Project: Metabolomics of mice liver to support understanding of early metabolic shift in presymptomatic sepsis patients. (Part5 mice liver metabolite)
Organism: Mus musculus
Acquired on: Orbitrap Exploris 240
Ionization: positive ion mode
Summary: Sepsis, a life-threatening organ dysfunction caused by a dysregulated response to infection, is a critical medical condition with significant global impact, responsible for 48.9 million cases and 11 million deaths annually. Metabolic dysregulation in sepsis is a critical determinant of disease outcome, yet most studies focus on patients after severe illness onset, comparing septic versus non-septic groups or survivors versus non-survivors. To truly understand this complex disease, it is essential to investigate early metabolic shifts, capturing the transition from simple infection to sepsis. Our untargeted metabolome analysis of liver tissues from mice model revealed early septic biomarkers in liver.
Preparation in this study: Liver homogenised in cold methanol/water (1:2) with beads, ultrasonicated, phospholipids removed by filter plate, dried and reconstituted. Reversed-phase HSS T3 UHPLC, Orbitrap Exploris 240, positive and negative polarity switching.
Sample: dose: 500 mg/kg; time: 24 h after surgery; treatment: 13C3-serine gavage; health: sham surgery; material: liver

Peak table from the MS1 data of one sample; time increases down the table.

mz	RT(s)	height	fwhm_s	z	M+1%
553.299	363	2.5e5	3	2	103
472.633	363	2.3e5	3	3	73
502.786	364	8.6e5	3	2	55
260.161	364	7.9e5	3	-	-
275.100	364	6.4e5	3	-	-
687.712	364	6.2e5	3	3	118
456.767	364	4.1e5	4	2	44
621.027	364	3.0e5	3	3	76
616.356	364	2.8e5	3	3	142
453.259	364	2.7e5	3	-	-
516.286	364	2.6e5	2	-	-
316.175	364	2.0e5	3	-	-
478.625	365	1.7e6	3	3	72
717.434	365	1.3e6	3	2	66
606.877	365	9.1e5	3	2	72
572.313	365	6.5e5	2	3	83
525.652	365	3.6e5	3	3	95
643.372	365	3.4e5	3	-	-
135.102	365	3.2e5	8	-	-
361.208	365	2.7e5	3	-	-
429.252	365	2.3e5	3	3	93
535.802	365	2.2e5	3	2	67
117.091	365	2.2e5	7	-	-
679.356	365	1.8e5	3	-	-
423.001	365	1.4e6	3	2	44
511.250	365	1.4e6	3	2	48
302.111	365	1.1e6	3	-	-
449.258	365	7.2e5	3	3	59
447.738	365	6.6e5	3	2	49
263.103	365	6.0e5	3	-	-
844.994	365	5.7e5	3	-	-
435.271	365	5.2e5	3	-	-
673.384	365	4.4e5	3	2	82
382.197	365	4.0e5	2	-	-
605.693	365	3.3e5	3	3	109
407.265	365	2.9e5	4	-	-
336.159	365	2.3e5	4	-	-
386.719	365	1.8e5	3	2	61
300.199	366	1.4e6	3	2	35
599.390	366	1.2e6	4	1	36
406.901	366	1.2e6	3	3	56
320.164	366	6.0e5	3	-	-
544.280	366	5.4e5	4	2	54
614.343	366	5.2e5	3	3	94
304.187	366	3.6e5	3	-	-
596.326	366	3.2e5	3	-	-
604.847	366	3.1e5	3	-	-
580.661	366	2.3e5	3	3	119
342.146	366	1.7e5	3	-	-
557.338	366	1.7e5	4	-	-
187.108	366	1.7e5	4	-	-
497.277	367	1.5e6	3	2	52
574.329	367	1.3e6	3	2	57
274.213	367	1.2e6	3	-	-
359.265	367	9.4e5	3	-	-
277.118	367	4.5e5	3	-	-
297.094	367	3.6e5	3	-	-
316.127	367	3.6e5	3	-	-
587.345	367	3.3e5	3	3	122
113.096	367	2.5e5	5	-	-
326.168	367	2.4e5	3	-	-
388.254	367	2.4e5	3	-	-
332.218	367	2.3e5	3	-	-
158.118	367	2.1e5	5	-	-
223.117	367	1.9e5	18	-	-
676.358	367	1.5e6	3	2	72
223.108	367	1.4e6	3	-	-
568.338	367	1.3e6	3	3	105
426.756	367	1.2e6	3	-	-
426.505	367	1.1e6	3	2	46
601.331	367	8.4e5	3	2	65
322.176	367	5.5e5	3	-	-
665.346	367	5.0e5	3	3	134
383.222	367	4.8e5	3	3	45
222.149	367	3.1e5	3	-	-
508.269	367	3.0e5	4	-	-
507.309	367	2.9e5	3	-	-
667.027	367	2.9e5	3	-	-
579.325	367	2.2e5	3	-	-
593.342	367	1.7e5	4	-	-
203.139	368	1.5e6	3	-	-
396.213	368	1.3e6	3	-	-
401.251	368	1.0e6	3	-	-
225.121	368	7.1e5	5	-	-
638.357	368	6.9e5	3	-	-
393.221	368	5.1e5	3	-	-
395.732	368	4.6e5	3	-	-
254.094	368	4.4e5	3	-	-
285.124	368	4.3e5	3	-	-
458.309	368	4.0e5	3	-	-
237.106	368	3.7e5	3	-	-
670.354	368	3.2e5	3	-	-
313.186	368	2.8e5	3	-	-
348.176	368	2.3e5	3	-	-
360.213	368	2.0e5	3	-	-
485.234	368	1.8e5	3	-	-
494.775	368	1.8e5	4	-	-
245.090	368	1.8e5	3	-	-
474.292	369	1.7e6	3	1	24
276.134	369	7.3e5	4	1	15
414.236	369	5.0e5	3	3	83
536.263	369	4.5e5	2	-	-
314.181	369	4.2e5	3	-	-
132.102	369	4.2e5	5	-	-
640.839	369	4.1e5	3	-	-
297.154	369	3.1e5	3	-	-
393.745	369	2.8e5	3	-	-
516.759	369	2.4e5	3	-	-
445.636	369	1.6e5	7	-	-
552.711	369	1.4e6	3	-	-
545.818	369	1.1e6	3	2	53
552.510	369	9.8e5	3	-	-
530.314	369	9.3e5	3	2	49
552.912	369	9.1e5	3	-	-
461.334	369	8.5e5	3	-	-
227.079	369	7.4e5	3	-	-
677.390	369	7.4e5	3	3	124
387.295	369	6.8e5	3	-	-
920.179	369	6.7e5	3	3	168
352.187	369	6.6e5	3	-	-
283.129	369	6.4e5	3	-	-
553.112	369	5.5e5	3	-	-
417.235	369	4.2e5	2	-	-
508.544	369	4.0e5	3	-	-
199.058	369	3.8e5	6	-	-
696.132	369	3.8e5	3	-	-
251.137	369	3.3e5	4	-	-
262.119	369	3.2e5	5	-	-
374.169	369	3.2e5	3	-	-
508.295	369	3.2e5	3	2	83
570.062	369	3.1e5	2	-	-
331.198	369	3.0e5	4	-	-
460.760	369	3.0e5	3	-	-
305.022	369	2.7e5	3	-	-
696.383	369	2.5e5	3	-	-
553.312	369	2.5e5	3	-	-
433.302	369	2.1e5	4	-	-
366.202	369	1.6e5	3	-	-
328.732	370	1.9e6	3	-	-
253.152	370	1.7e6	3	1	11
368.229	370	1.5e6	3	-	-
531.310	370	9.4e5	3	2	78
570.316	370	6.4e5	3	-	-
644.336	370	6.1e5	3	-	-
130.086	370	5.0e5	3	-	-
554.797	370	4.7e5	3	-	-
465.798	370	4.6e5	3	2	56
563.623	370	4.1e5	3	3	88
404.222	370	3.7e5	6	2	44
72.081	370	3.5e5	4	-	-
759.748	370	2.3e5	3	3	153
645.802	370	2.2e5	3	-	-
642.695	370	2.2e5	4	-	-
807.436	370	2.1e5	4	1	52
646.336	370	2.1e5	3	-	-
528.278	370	2.1e5	3	-	-
185.165	370	2.0e5	3	-	-
129.055	370	2.0e5	3	-	-
701.378	370	2.0e5	3	-	-
589.320	370	1.9e5	3	-	-
668.895	370	1.7e5	3	2	105
891.190	370	1.6e5	3	-	-
845.431	370	1.6e5	3	-	-
415.748	371	1.4e6	3	2	51
531.560	371	1.2e6	3	-	-
712.395	371	1.1e6	3	2	49
712.144	371	7.3e5	3	2	127
588.371	371	5.8e5	3	-	-
312.153	371	5.8e5	3	-	-
290.171	371	5.4e5	3	-	-
450.287	371	5.0e5	3	-	-
570.118	371	5.0e5	3	-	-
592.017	371	4.9e5	3	3	104
269.147	371	4.5e5	3	-	-
532.061	371	3.5e5	3	-	-
569.917	371	3.1e5	3	-	-
201.123	371	2.2e5	3	-	-
532.273	371	2.2e5	4	-	-
949.189	371	2.1e5	3	3	146
554.255	371	1.6e5	4	-	-
166.086	371	1.8e6	3	-	-
259.105	371	1.1e6	4	-	-
117.055	371	1.1e6	4	-	-
192.069	371	6.9e5	3	-	-
144.066	371	5.9e5	4	-	-
214.051	371	4.3e5	3	-	-
209.138	371	4.0e5	3	-	-
174.058	371	2.8e5	3	-	-
120.081	371	2.8e5	3	-	-
345.213	371	2.4e5	4	-	-
579.798	371	2.1e5	3	1	43
374.872	371	2.1e5	3	-	-
453.930	371	1.8e5	3	3	83
150.058	371	1.8e5	7	-	-
382.227	372	1.8e6	3	2	41
594.846	372	7.9e5	3	2	58
649.347	372	7.6e5	3	3	104
289.116	372	7.6e5	5	1	15
439.267	372	5.2e5	3	-	-
294.145	372	5.0e5	3	-	-
